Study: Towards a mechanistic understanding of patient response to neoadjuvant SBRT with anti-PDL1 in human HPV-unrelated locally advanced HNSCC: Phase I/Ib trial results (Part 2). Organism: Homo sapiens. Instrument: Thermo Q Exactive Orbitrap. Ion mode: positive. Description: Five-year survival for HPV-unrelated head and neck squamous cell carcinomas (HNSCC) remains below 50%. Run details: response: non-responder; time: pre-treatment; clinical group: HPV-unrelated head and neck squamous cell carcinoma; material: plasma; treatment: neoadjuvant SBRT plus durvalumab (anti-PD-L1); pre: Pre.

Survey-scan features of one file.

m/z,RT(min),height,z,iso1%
101.012,0.44,2.3e4,-,-
125.060,0.44,2.0e4,-,-
176.927,0.44,1.8e4,-,-
115.039,0.44,1.7e4,-,-
157.974,0.44,1.6e4,-,-
135.101,0.44,1.6e4,-,-
179.990,0.44,1.6e4,-,-
173.117,0.45,2.1e4,-,-
159.965,0.45,1.9e4,-,-
207.985,0.45,1.8e4,-,-
254.050,0.45,1.8e4,-,-
129.979,0.45,1.4e4,-,-
97.065,0.46,1.9e4,-,-
91.028,0.46,1.8e4,-,-
200.012,0.47,1.8e4,-,-
209.153,0.47,1.9e4,-,-
115.095,0.47,1.8e4,-,-
146.961,0.48,2.1e4,-,-
153.998,0.48,1.6e4,-,-
96.515,0.49,2.2e4,-,-
160.097,0.50,2.1e4,-,-
198.978,0.50,1.8e4,-,-
99.014,0.50,5.1e4,-,-
135.925,0.50,2.4e4,-,-
171.138,0.50,2.3e4,-,-
123.117,0.50,2.2e4,-,-
116.082,0.50,2.2e4,-,-
254.050,0.50,1.9e4,-,-
326.937,0.50,1.9e4,-,-
111.044,0.50,1.8e4,-,-
83.037,0.50,1.8e4,-,-
101.012,0.51,2.5e4,-,-
78.999,0.52,2.5e4,-,-
134.081,0.52,2.3e4,-,-
252.174,0.53,2.5e4,-,-
187.984,0.53,2.3e4,-,-
172.018,0.53,2.2e4,-,-
91.050,0.53,2.0e4,-,-
174.112,0.53,2.0e4,-,-
111.080,0.53,2.0e4,-,-
